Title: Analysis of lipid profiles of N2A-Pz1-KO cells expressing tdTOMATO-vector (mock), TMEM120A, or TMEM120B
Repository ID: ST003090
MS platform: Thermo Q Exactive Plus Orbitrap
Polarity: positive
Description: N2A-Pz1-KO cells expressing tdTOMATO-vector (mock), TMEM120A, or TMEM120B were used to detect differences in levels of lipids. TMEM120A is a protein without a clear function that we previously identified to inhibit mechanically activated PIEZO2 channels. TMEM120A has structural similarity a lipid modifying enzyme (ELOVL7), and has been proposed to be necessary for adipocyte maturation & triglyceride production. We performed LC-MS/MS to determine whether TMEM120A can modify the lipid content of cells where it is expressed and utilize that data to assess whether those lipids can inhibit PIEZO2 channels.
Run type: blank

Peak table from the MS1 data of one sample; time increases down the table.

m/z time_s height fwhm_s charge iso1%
454.8668 1165 2.5e4 250 - -
315.1777 1166 1.4e4 6 - -
460.1338 1167 1.7e4 151 - -
465.2070 1167 2.3e4 207 - -
332.2920 1167 1.5e4 74 - -
362.8991 1168 2.2e4 360 - -
305.2512 1169 1.4e4 18 - -
567.9134 1171 3.2e4 6 - -
512.4155 1172 3.2e4 493 - -
505.8892 1173 1.7e4 348 - -
517.4297 1173 1.5e4 33 - -
565.5661 1174 1.4e4 61 - -
395.8359 1174 1.7e4 299 - -
567.9143 1178 3.5e4 10 - -
420.8577 1181 1.8e4 309 - -
567.9145 1183 3.8e4 3 - -
417.3764 1184 1.5e4 141 - -
316.2479 1185 1.5e4 192 - -
567.9112 1187 2.9e4 18 - -
450.3571 1187 1.4e4 36 - -
302.1959 1187 1.4e4 30 - -
468.3220 1188 1.4e4 107 - -
466.3218 1189 2.2e4 212 - -
358.3099 1191 1.4e4 8 - -
364.3416 1194 1.5e4 147 - -
314.2686 1194 1.5e4 11 - -
306.1030 1194 1.4e4 19 - -
321.2395 1196 1.7e4 242 - -
657.9933 1200 2.6e4 351 - -
438.2905 1201 1.4e4 17 - -
535.8826 1201 4.2e4 349 - -
316.2843 1203 1.5e4 58 - -
567.9146 1204 3.5e4 18 - -
344.2277 1204 2.5e4 115 - -
366.8199 1204 1.9e4 331 - -
343.1723 1205 1.4e4 38 - -
302.1959 1205 1.4e4 131 - -
567.9112 1208 2.8e4 12 - -
357.3553 1208 1.4e4 48 - -
449.3597 1209 1.7e4 228 - -
423.3077 1210 1.6e4 311 - -
393.8388 1210 2.4e4 320 - -
610.9684 1210 1.6e4 156 - -
407.0089 1211 2.9e4 426 - -
450.3003 1212 1.4e4 25 - -
392.2274 1215 1.4e4 66 - -
582.9370 1218 2.3e4 356 - -
567.9142 1220 4.0e4 13 - -
508.0038 1220 1.5e4 182 - -
398.3414 1221 1.5e4 174 - -
333.3341 1221 1.4e4 234 - -
596.9440 1221 1.9e4 7 - -
307.0628 1222 3.4e4 301 - -
358.1500 1223 1.7e4 243 - -
312.3620 1223 1.5e4 196 - -
567.9135 1225 3.5e4 7 - -
394.3005 1226 2.1e4 236 - -
312.2531 1226 1.6e4 43 - -
567.9135 1230 3.0e4 10 - -
332.2920 1231 1.4e4 33 - -
599.9409 1232 1.6e4 127 - -
538.8812 1235 3.0e4 370 - -
553.8936 1238 1.7e4 242 - -
567.9143 1239 3.5e4 11 - -
307.1355 1240 3.3e4 255 - -
449.0198 1240 1.4e4 77 - -
324.2378 1245 1.4e4 158 - -
567.9142 1245 3.9e4 10 - -
437.3734 1246 1.5e4 156 - -
598.9387 1248 5.2e4 386 - -
565.5661 1248 1.4e4 69 - -
442.3006 1251 2.7e4 282 - -
567.9134 1253 3.4e4 8 - -
452.8698 1253 3.0e4 263 - -
470.1557 1258 1.6e4 117 - -
567.9139 1259 3.8e4 10 - -
387.1985 1259 1.4e4 20 - -
346.3311 1260 1.8e4 264 - -
301.2111 1261 2.9e4 251 - -
360.3620 1261 1.5e4 176 - -
685.4350 1262 1.4e4 142 - -
308.1027 1262 1.4e4 8 - -
310.2009 1262 1.4e4 56 - -
450.8727 1263 1.8e4 268 - -
315.1736 1265 1.4e4 73 - -
431.2189 1265 3.3e4 357 - -
567.9145 1265 2.9e4 9 - -
469.3286 1265 2.8e4 212 - -
503.4138 1265 1.4e4 39 - -
405.1855 1268 1.5e4 230 - -
343.2951 1270 2.0e4 24 - -
389.0658 1272 1.8e4 261 - -
419.2750 1272 1.6e4 158 - -
567.9139 1273 3.9e4 3 - -
457.1595 1273 1.8e4 54 - -
618.5815 1273 1.5e4 53 - -
309.2029 1274 1.7e4 267 - -
567.9133 1275 3.0e4 4 - -
450.3004 1275 1.5e4 86 - -
487.4468 1276 1.4e4 10 - -
